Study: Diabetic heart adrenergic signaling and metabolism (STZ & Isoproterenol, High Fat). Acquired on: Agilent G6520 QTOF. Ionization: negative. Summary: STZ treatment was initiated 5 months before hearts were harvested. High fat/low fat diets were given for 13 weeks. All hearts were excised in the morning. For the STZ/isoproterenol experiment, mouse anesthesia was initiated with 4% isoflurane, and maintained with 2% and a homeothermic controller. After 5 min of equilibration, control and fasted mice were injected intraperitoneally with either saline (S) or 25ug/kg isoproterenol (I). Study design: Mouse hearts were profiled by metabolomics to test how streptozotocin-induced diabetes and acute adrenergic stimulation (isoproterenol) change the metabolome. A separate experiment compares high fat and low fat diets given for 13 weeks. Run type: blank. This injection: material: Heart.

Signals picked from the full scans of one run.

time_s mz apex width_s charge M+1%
1157 325.040 5.4e2 10 - -
1159 503.289 8.2e2 15 - -
1159 693.984 6.5e2 9 - -
1159 981.293 6.4e2 8 - -
1159 475.303 5.5e2 7 - -
1160 447.276 1.1e3 70 - -
1160 408.284 8.5e2 72 - -
1160 272.890 6.5e2 5 - -
1160 1010.006 6.3e2 25 - -
1160 476.343 5.8e2 11 - -
1161 344.000 1.3e3 9 - -
1162 693.975 7.2e2 29 - -
1162 174.059 6.0e2 32 - -
1162 248.974 5.6e2 9 - -
1163 416.268 7.6e2 13 - -
1164 274.882 1.1e3 26 - -
1164 257.930 9.4e2 9 - -
1164 259.925 8.0e2 7 - -
1164 335.903 7.7e2 10 - -
1164 488.286 5.9e2 11 - -
1165 449.291 1.0e3 20 - -
1165 120.040 7.0e2 19 - -
1165 352.860 6.7e2 10 - -
1165 306.079 6.5e2 14 - -
1165 330.914 6.4e2 11 - -
1165 473.284 6.0e2 8 - -
1165 215.913 5.9e2 16 - -
1166 311.905 8.9e2 15 - -
1166 297.822 8.3e2 37 - -
1166 477.268 5.5e2 9 - -
1166 365.891 5.3e2 19 - -
1167 434.298 9.9e2 53 - -
1167 293.893 9.4e2 33 - -
1167 256.237 6.9e2 21 - -
1167 235.925 6.4e2 11 - -
1167 162.839 6.3e2 12 - -
1168 112.052 7.7e2 30 - -
1168 160.842 6.9e2 26 - -
1168 270.903 5.7e2 9 - -
1168 501.270 5.5e2 11 - -
1169 330.863 7.6e2 17 - -
1170 489.278 1.1e3 66 - -
1171 469.945 5.8e2 22 - -
1172 366.891 1.0e3 11 - -
1173 323.001 1.2e3 9 - -
1173 116.965 8.9e2 19 - -
1173 290.907 6.6e2 19 - -
1173 423.272 6.6e2 21 - -
1173 193.986 5.9e2 6 - -
1174 338.897 6.8e2 26 - -
1175 264.040 1.2e3 10 - -
1175 282.252 6.7e2 13 - -
1175 270.913 5.8e2 8 - -
1175 330.917 5.7e2 5 - -
1176 289.910 7.7e2 21 - -
1176 357.092 7.1e2 18 - -
1176 260.919 6.9e2 25 - -
1177 463.271 1.0e3 22 - -
1177 306.076 7.5e2 28 - -
1177 188.980 5.8e2 11 - -
1178 294.891 9.1e2 37 - -
1178 476.338 6.4e2 16 - -
1178 370.874 6.0e2 13 - -
1179 449.291 1.1e3 90 - -
1180 275.220 7.8e2 30 - -
1180 394.968 7.7e2 30 - -
1180 357.087 6.4e2 8 - -
1181 332.861 8.6e2 25 - -
1181 1122.020 7.3e2 99 - -
1182 416.265 6.1e2 10 - -
1182 247.046 5.8e2 19 - -
1182 318.885 5.4e2 21 - -
1183 263.006 1.2e3 97 - -
1183 488.283 6.9e2 16 - -
1183 432.262 6.2e2 11 - -
1184 1017.964 6.5e2 8 - -
1185 120.037 6.5e2 8 - -
1185 581.367 6.1e2 35 - -
1186 332.868 7.3e2 10 - -
1187 337.899 8.4e2 35 - -
1187 314.907 7.1e2 6 - -
1188 435.283 7.3e2 56 - -
1188 282.254 6.1e2 29 - -
1188 216.912 6.0e2 15 - -
1189 274.885 1.1e3 9 - -
1189 120.040 7.3e2 17 - -
1189 233.042 7.2e2 7 - -
1191 390.256 7.4e2 56 - -
1192 192.961 7.4e2 9 - -
1192 444.903 7.2e2 11 - -
1192 365.921 6.7e2 10 - -
1192 199.954 5.7e2 18 - -
1193 290.941 1.0e3 9 - -
1193 488.289 5.3e2 8 - -
1194 332.861 7.0e2 5 - -
1194 282.250 6.1e2 13 - -
1194 269.942 5.4e2 9 - -
1195 503.272 8.1e2 17 - -
1196 477.269 7.1e2 23 - -
1196 469.946 5.5e2 33 - -
1197 194.907 1.3e3 7 - -
1197 693.972 6.8e2 36 - -
1197 280.237 6.3e2 33 - -
1197 329.031 5.9e2 36 - -
1198 463.268 9.0e2 14 - -
1199 274.882 1.1e3 16 - -
1199 268.903 1.1e3 64 - -
1200 293.891 1.2e3 23 - -
1200 365.893 6.9e2 11 - -
1200 711.939 6.8e2 89 - -
1200 290.910 6.7e2 20 - -
1200 330.864 6.3e2 12 - -
1201 335.902 9.4e2 38 - -
1201 416.266 5.6e2 14 - -
1201 473.285 5.4e2 26 - -
1203 275.220 8.0e2 84 - -
1203 463.272 7.3e2 8 - -
1204 488.284 6.6e2 14 - -
1204 280.240 6.0e2 9 - -
1205 174.060 6.9e2 61 - -
1206 306.078 8.7e2 21 - -
1206 120.039 7.0e2 10 - -
1206 209.935 6.7e2 53 - -
1207 247.044 5.8e2 11 - -
1207 314.911 5.6e2 9 - -
1207 442.872 5.5e2 13 - -
1208 603.961 1.3e3 127 - -
1208 309.101 6.8e2 20 - -
1210 501.268 5.7e2 46 - -
1211 332.862 1.2e3 12 - -
1212 439.051 1.2e3 8 - -
1212 421.032 1.2e3 9 - -
1212 144.049 7.6e2 11 - -
1213 366.894 1.2e3 21 - -
1213 144.052 6.8e2 10 - -
1213 517.027 6.7e2 7 - -
1213 216.019 5.9e2 8 - -
1214 363.078 8.8e2 6 - -
1215 280.235 7.2e2 49 - -
1215 397.863 5.7e2 26 - -
1216 294.892 8.4e2 24 - -
1216 365.898 6.2e2 6 - -
1217 313.906 5.3e2 14 - -
1218 116.962 1.1e3 51 - -
1218 259.921 1.1e3 63 - -
1218 463.271 9.3e2 54 - -
1218 332.857 7.0e2 7 - -
1219 423.277 6.6e2 36 - -
1220 503.287 6.3e2 5 - -
1220 581.367 6.2e2 63 - -
1222 289.915 6.5e2 9 - -
1222 475.299 5.8e2 30 - -
1223 297.824 6.4e2 12 - -
1226 194.937 1.1e3 7 - -
1226 311.907 9.1e2 64 - -
1226 268.900 8.0e2 4 - -
1226 330.915 8.0e2 11 - -
1226 390.251 6.5e2 15 - -
1226 197.958 6.0e2 27 - -
1227 434.296 7.3e2 34 - -
1227 503.277 6.4e2 17 - -
1228 293.892 1.2e3 62 - -
1228 442.866 5.7e2 46 - -
1228 1033.943 5.7e2 15 - -
1229 473.277 6.0e2 15 - -
1229 490.294 5.5e2 40 - -
1230 335.905 9.0e2 21 - -
1231 165.019 1.3e3 11 - -
1232 337.902 1.1e3 6 - -
1232 693.971 6.5e2 17 - -
1233 134.896 6.8e2 29 - -
1234 332.858 9.2e2 22 - -
1234 289.912 8.6e2 31 - -
1234 408.283 7.4e2 60 - -
1235 138.941 8.2e2 52 - -
1236 332.864 1.1e3 11 - -
1236 78.960 1.0e3 9 - -
1236 337.897 9.5e2 7 - -
1237 268.900 8.2e2 6 - -
1237 236.912 6.4e2 6 - -
1238 314.904 7.6e2 23 - -
1238 397.867 6.7e2 22 - -
1238 432.265 5.4e2 39 - -
1240 503.284 6.9e2 18 - -
1241 306.076 9.9e2 12 - -
1241 447.280 9.0e2 5 - -
1242 260.919 8.4e2 41 - -
1243 398.862 6.4e2 9 - -
1243 491.259 5.3e2 7 - -
1243 967.000 5.3e2 86 - -
1244 330.862 7.6e2 30 - -
1244 435.285 6.3e2 21 - -
1244 248.974 5.5e2 30 - -
1244 247.044 5.5e2 13 - -
1244 581.961 5.3e2 31 - -
1246 120.038 8.0e2 35 - -
1247 297.824 7.0e2 32 - -
1247 693.974 6.4e2 23 - -
1247 309.105 6.2e2 9 - -
1248 938.994 7.2e2 21 - -
1248 958.235 5.8e2 20 - -
1250 268.902 1.1e3 48 - -
1250 503.277 7.9e2 37 - -
1250 282.252 6.8e2 44 - -
1250 501.266 6.1e2 40 - -
1250 469.945 5.9e2 15 - -
1251 447.274 7.7e2 52 - -
1251 365.890 6.5e2 14 - -
1251 176.895 5.4e2 11 - -
1252 230.915 5.7e2 11 - -
1253 366.888 1.1e3 13 - -
1253 332.861 9.9e2 18 - -
1254 338.894 9.1e2 17 - -
1254 330.916 7.6e2 24 - -
1254 188.939 5.7e2 25 - -
1255 335.902 9.6e2 28 - -
1255 489.283 7.0e2 7 - -
1255 410.840 5.3e2 19 - -
1256 209.934 9.0e2 39 - -
1256 314.903 7.8e2 7 - -
1256 474.843 5.3e2 29 - -
1257 59.015 6.8e2 22 - -
1257 435.280 6.7e2 41 - -
1257 1010.010 6.7e2 210 - -
1257 325.018 5.3e2 11 - -
1258 294.889 1.3e3 49 - -
1258 423.274 7.0e2 37 - -
1259 397.865 6.6e2 27 - -
1259 137.937 6.2e2 33 - -
1259 306.079 6.1e2 27 - -
1260 141.017 5.6e2 14 - -
1260 380.903 5.4e2 26 - -
1261 318.892 6.5e2 14 - -
1262 390.255 7.0e2 56 - -
1263 156.944 1.2e3 33 - -
1263 311.906 9.3e2 71 - -
1263 338.892 8.3e2 7 - -
1264 289.913 7.7e2 20 - -
1264 447.280 6.9e2 9 - -
1265 434.295 7.0e2 22 - -
1265 290.907 6.9e2 54 - -
1266 176.045 7.4e2 121 - -
1267 156.948 1.1e3 22 - -
1267 247.046 5.7e2 16 - -
1268 488.283 7.0e2 19 - -
1268 160.841 6.7e2 37 - -
1269 380.907 5.5e2 27 - -
1270 463.279 5.5e2 13 - -
1271 440.871 7.1e2 42 - -
1271 280.233 6.0e2 11 - -
1271 230.915 5.6e2 24 - -
1273 959.972 7.2e2 138 - -
1274 938.999 9.2e2 114 - -
1276 1122.020 7.7e2 82 - -
1276 276.933 5.7e2 24 - -
1277 376.855 6.8e2 16 - -
1277 280.237 6.8e2 7 - -
1278 137.892 1.2e3 12 - -
1279 197.904 6.2e2 24 - -
1280 114.934 1.0e3 12 - -
1280 297.823 7.2e2 78 - -
1280 176.046 7.1e2 64 - -
1281 310.989 9.4e2 17 - -
1281 429.838 8.4e2 10 - -
1281 1040.036 7.9e2 93 - -
1281 254.881 7.0e2 6 - -
1281 174.902 6.8e2 11 - -
1281 160.891 5.4e2 9 - -
1282 316.887 5.8e2 15 - -
1282 348.867 5.8e2 17 - -
1283 1040.044 9.0e2 7 - -
1283 197.906 7.6e2 15 - -
1283 430.839 7.5e2 5 - -
1283 318.884 7.4e2 19 - -
1283 197.959 5.6e2 5 - -
1284 461.277 1.1e3 6 - -
1285 235.923 5.3e2 9 - -
1286 138.936 8.8e2 10 - -
1289 434.300 5.6e2 14 - -
1291 174.904 5.5e2 10 - -
1292 463.271 8.4e2 24 - -
1292 230.917 6.1e2 8 - -
1293 370.869 1.1e3 60 - -
1294 314.903 8.5e2 17 - -
1294 316.881 6.0e2 15 - -
1295 268.903 8.2e2 16 - -
1296 332.859 1.1e3 69 - -
1296 120.037 5.8e2 26 - -
1297 197.959 6.4e2 27 - -
1297 398.861 6.0e2 53 - -
1297 459.305 5.3e2 13 - -
1298 216.915 7.1e2 21 - -
1298 380.909 5.8e2 13 - -
1299 171.103 6.9e2 11 - -
1300 197.903 6.3e2 7 - -
1300 313.906 5.9e2 11 - -
1301 306.076 7.5e2 11 - -
1301 434.294 6.0e2 37 - -
1301 982.268 5.9e2 12 - -
1302 230.916 8.2e2 19 - -
1303 449.294 6.7e2 9 - -
1303 280.236 6.6e2 26 - -
1304 174.059 5.6e2 32 - -
1305 188.940 6.7e2 59 - -
1306 395.868 6.4e2 39 - -
1307 428.836 6.7e2 31 - -
1308 156.947 1.0e3 41 - -
1309 235.922 6.9e2 23 - -
1310 335.905 8.6e2 9 - -
1310 209.933 7.3e2 40 - -
1310 447.272 6.9e2 12 - -
1311 230.919 5.3e2 11 - -
1312 156.945 1.3e3 14 - -
1313 439.875 5.4e2 57 - -
1314 397.865 8.7e2 58 - -
1315 330.862 7.3e2 55 - -
1315 290.906 6.0e2 32 - -
1316 366.890 1.2e3 68 - -
1317 428.841 6.3e2 13 - -
1318 1122.019 8.2e2 54 - -
1319 318.887 8.2e2 19 - -
1319 693.973 7.1e2 83 - -
1319 463.267 6.9e2 18 - -
1319 1010.019 6.2e2 9 - -
1321 189.041 7.0e2 5 - -
1321 380.901 6.9e2 25 - -
1322 380.905 6.9e2 8 - -
1323 410.836 5.7e2 17 - -
1324 120.039 6.9e2 8 - -
1324 141.014 6.3e2 8 - -
1325 275.217 5.4e2 11 - -
1326 423.271 5.9e2 13 - -
1327 230.918 1.1e3 5 - -
1327 276.932 6.1e2 41 - -
1327 408.837 5.6e2 18 - -
1328 268.900 9.0e2 32 - -
1328 344.999 8.1e2 37 - -
1328 358.879 6.5e2 9 - -
1329 316.884 6.2e2 28 - -
1329 306.077 6.1e2 22 - -
1331 398.862 8.0e2 36 - -
1332 311.909 9.8e2 23 - -
1332 290.905 6.1e2 31 - -
1332 120.036 6.1e2 6 - -
1333 280.235 6.8e2 55 - -
1334 711.938 7.8e2 27 - -
1334 412.827 6.6e2 11 - -
1334 332.911 5.6e2 8 - -
1335 461.269 9.1e2 10 - -
1335 318.884 8.9e2 30 - -
1336 270.898 7.3e2 13 - -
1336 711.944 5.5e2 40 - -
1337 141.016 5.7e2 6 - -
1338 395.868 7.2e2 47 - -
1338 235.923 6.4e2 34 - -
1338 275.222 5.8e2 16 - -
1339 313.906 5.5e2 8 - -
1340 1040.036 8.4e2 54 - -
1340 209.935 6.5e2 22 - -
1342 316.883 6.2e2 21 - -
1343 122.971 1.3e3 8 - -
1343 407.281 1.2e3 57 - -
1343 260.919 1.1e3 67 - -
1343 461.274 9.8e2 41 - -
1343 137.936 5.7e2 56 - -
1344 366.889 1.1e3 18 - -
1344 313.908 6.9e2 41 - -
1345 423.277 6.5e2 16 - -
1347 474.844 8.0e2 22 - -
1349 300.015 1.1e3 11 - -
1349 87.010 9.8e2 8 - -
1349 425.092 7.5e2 5 - -
1350 528.925 1.2e3 13 - -
1350 147.029 9.6e2 9 - -
1350 134.036 5.7e2 12 - -
1350 112.051 5.3e2 20 - -
1351 451.948 1.3e3 12 - -
1351 379.986 9.8e2 10 - -
1351 197.958 7.0e2 36 - -
1351 275.106 6.0e2 19 - -
1351 711.936 5.9e2 9 - -
1351 282.251 5.8e2 68 - -
1351 455.969 5.4e2 9 - -
1352 449.952 1.2e3 11 - -
1352 282.254 6.6e2 12 - -
1352 120.039 5.6e2 27 - -
1352 280.238 5.4e2 34 - -
1353 487.284 8.3e2 59 - -
1354 275.218 5.5e2 29 - -
1354 500.835 5.4e2 14 - -
1355 311.905 7.9e2 7 - -
1356 156.946 1.1e3 15 - -
1356 268.900 8.7e2 6 - -
1356 449.292 7.4e2 19 - -
1357 338.896 1.2e3 114 - -
1359 156.949 1.1e3 8 - -
1359 176.045 7.4e2 28 - -
1359 230.916 7.0e2 56 - -
1359 518.845 6.0e2 27 - -
1359 290.902 6.0e2 15 - -
